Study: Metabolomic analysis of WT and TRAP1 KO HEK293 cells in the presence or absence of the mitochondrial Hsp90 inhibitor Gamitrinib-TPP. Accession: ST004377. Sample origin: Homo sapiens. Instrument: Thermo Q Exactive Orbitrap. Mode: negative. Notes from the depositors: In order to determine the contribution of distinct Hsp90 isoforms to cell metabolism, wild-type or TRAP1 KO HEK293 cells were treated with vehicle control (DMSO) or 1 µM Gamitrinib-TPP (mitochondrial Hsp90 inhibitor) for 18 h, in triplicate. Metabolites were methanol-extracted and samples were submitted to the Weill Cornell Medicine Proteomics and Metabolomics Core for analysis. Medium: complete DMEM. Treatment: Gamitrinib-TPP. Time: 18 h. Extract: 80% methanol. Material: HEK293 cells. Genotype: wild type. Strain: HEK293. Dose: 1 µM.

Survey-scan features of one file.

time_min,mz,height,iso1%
21.44,178.973,5.9e4,-
21.44,195.906,5.3e4,-
21.44,154.948,4.3e4,-
21.44,181.947,3.1e4,-
21.47,232.925,1.2e5,-
21.47,155.046,1.2e5,-
21.47,139.051,1.1e5,-
21.47,232.979,6.6e4,-
21.47,173.958,4.6e4,-
21.47,201.026,4.3e4,-
21.47,221.025,3.7e4,-
21.47,252.925,3.7e4,-
21.47,310.902,3.6e4,-
21.47,227.015,3.5e4,-
21.47,254.961,3.3e4,-
21.47,174.955,2.7e4,-
21.47,370.869,2.6e4,-
21.49,136.052,2.5e5,-
21.49,88.004,2.2e5,-
21.49,87.009,1.9e5,-
21.49,117.031,5.6e4,-
21.49,123.057,4.3e4,-
21.49,175.063,3.6e4,-
21.49,137.047,3.0e4,-
21.57,87.009,3.4e5,-
21.57,100.004,3.4e5,-
21.57,80.002,3.4e5,-
21.57,97.004,3.3e5,-
21.57,74.025,3.2e5,-
21.57,120.020,3.0e5,-
21.57,82.030,3.0e5,-
21.57,89.043,2.7e5,-
21.57,112.004,2.7e5,4
21.57,89.024,2.7e5,-
21.57,94.005,2.6e5,-
21.57,124.015,2.6e5,6
21.57,119.035,2.3e5,-
21.57,90.020,2.2e5,-
21.57,82.017,1.9e5,13
21.57,104.025,1.7e5,-
21.57,118.015,1.7e5,-
21.57,115.015,1.6e5,-
21.57,109.004,1.6e5,-
21.57,98.036,1.5e5,-
21.57,107.013,1.5e5,-
21.57,99.028,1.3e5,-
21.57,87.020,1.3e5,-
21.57,101.036,1.1e5,-
21.57,89.015,1.1e5,-
21.57,72.009,1.0e5,-
21.57,79.030,9.6e4,-
21.57,117.031,9.3e4,-
21.57,100.040,9.2e4,-
21.57,121.028,8.5e4,-
21.57,98.012,8.2e4,-
21.57,96.033,8.2e4,-
21.57,103.999,7.5e4,-
21.57,82.041,6.9e4,-
21.57,91.004,6.2e4,-
21.57,115.004,6.1e4,-
21.57,115.999,5.3e4,-
21.57,79.018,5.1e4,-
21.57,99.992,4.8e4,-
21.57,121.004,4.5e4,-
21.57,105.019,4.2e4,-
21.57,78.959,3.7e4,-
21.57,104.035,3.5e4,-
21.57,123.007,3.2e4,-
21.57,115.023,2.8e4,-
21.57,121.016,2.7e4,-
21.59,116.997,4.4e4,-
21.61,73.017,2.1e5,-
21.61,80.917,1.1e5,-
21.61,92.012,6.4e4,-
21.63,121.041,1.5e5,-
21.66,150.031,1.9e5,-
21.66,164.047,1.6e5,-
21.66,135.020,1.6e5,-
21.66,153.031,1.6e5,-
21.66,166.062,1.3e5,-
21.66,132.020,1.3e5,-
21.66,161.047,1.2e5,-
21.66,146.036,1.1e5,18
21.66,147.031,1.1e5,-
21.66,180.042,1.1e5,-
21.66,144.030,1.1e5,-
21.66,135.031,1.1e5,-
21.66,136.015,9.5e4,-
21.66,168.041,9.0e4,-
21.66,182.057,8.3e4,-
21.66,156.042,8.0e4,-
21.66,133.052,7.4e4,-
21.66,142.026,6.5e4,-
21.66,170.057,6.4e4,-
21.66,165.042,6.3e4,-
21.66,133.041,6.2e4,-
21.66,149.036,6.1e4,-
21.66,159.031,5.9e4,-
21.66,154.026,5.8e4,-
21.66,145.015,5.6e4,-
21.66,205.073,5.6e4,-
21.66,166.026,5.5e4,-
21.66,169.025,5.5e4,-
21.66,148.025,5.3e4,-
21.66,141.021,5.3e4,-
21.66,163.026,5.0e4,-
21.66,177.042,4.9e4,-
21.66,143.037,4.8e4,-
21.66,142.051,4.5e4,-
21.66,124.999,4.3e4,-
21.66,130.029,3.7e4,-
21.66,151.026,3.5e4,-
21.66,195.052,3.4e4,-
21.66,144.044,3.2e4,-
21.66,131.013,3.0e4,-
21.66,184.073,3.0e4,-
21.66,186.052,2.9e4,-
21.66,207.052,2.9e4,-
21.66,196.073,2.9e4,-
21.66,126.039,2.6e4,-
21.66,201.052,2.6e4,-
21.66,181.073,2.5e4,-
21.70,175.025,1.3e5,-
21.70,167.046,9.4e4,-
21.70,171.041,8.1e4,-
21.70,232.925,7.8e4,-
21.70,174.947,6.7e4,-
21.70,191.058,6.6e4,-
21.70,232.979,5.6e4,-
21.70,194.057,5.5e4,-
21.70,176.047,5.3e4,-
21.70,162.031,5.2e4,-
21.70,183.041,4.8e4,-
21.70,221.025,4.7e4,-
21.70,131.046,4.6e4,-
21.70,159.041,4.6e4,-
21.70,165.031,4.6e4,-
21.70,173.958,4.0e4,-
21.70,208.073,4.0e4,-
21.70,178.973,3.7e4,-
21.70,210.052,3.5e4,-
21.70,201.026,3.4e4,-
21.70,198.052,3.3e4,-
21.70,174.041,3.2e4,-
21.70,212.068,3.1e4,-
21.70,209.068,3.1e4,-
21.70,160.025,3.1e4,-
21.70,145.026,3.1e4,-
21.70,185.057,3.0e4,-
21.70,167.057,3.0e4,-
21.70,203.058,3.0e4,-
21.70,144.020,2.9e4,-
21.70,143.010,2.9e4,-
21.70,168.078,2.8e4,-
21.70,179.014,2.7e4,-
21.70,192.042,2.6e4,-
21.70,184.036,2.6e4,-
21.70,187.036,2.6e4,-
21.70,190.062,2.6e4,-
21.70,217.003,2.6e4,-
21.70,174.955,2.5e4,-
21.72,116.035,3.3e5,-
21.72,100.004,3.1e5,-
21.72,141.031,2.7e5,-
21.72,138.031,2.4e5,-
21.72,152.047,2.3e5,-
21.72,132.030,2.0e5,-
21.72,123.020,1.8e5,-
21.72,155.046,1.8e5,-
21.72,127.015,1.6e5,-
21.72,126.020,1.5e5,-
21.72,118.015,1.4e5,-
21.72,110.025,1.4e5,-
21.72,129.031,1.4e5,-
21.72,112.040,1.3e5,-
21.72,130.015,1.3e5,-
21.72,194.906,1.3e5,-
21.72,191.020,1.2e5,-
21.72,143.046,9.2e4,-
21.72,149.009,9.1e4,-
21.72,139.015,9.1e4,-
21.72,156.030,8.7e4,-
21.72,115.004,8.6e4,-
21.72,73.030,8.3e4,-
21.72,179.057,7.7e4,-
21.72,118.999,7.6e4,-
21.72,91.004,7.1e4,-
21.72,140.035,6.0e4,-
21.72,172.025,5.8e4,-
21.72,255.233,5.5e4,-
21.72,157.025,5.4e4,-
21.72,146.046,4.6e4,-
21.72,142.015,4.6e4,-
21.72,127.999,4.5e4,-
21.72,157.062,4.5e4,-
21.72,283.264,4.4e4,-
21.72,123.031,4.2e4,-
21.72,128.010,3.9e4,-
21.72,124.004,3.2e4,-
21.72,151.015,3.1e4,-
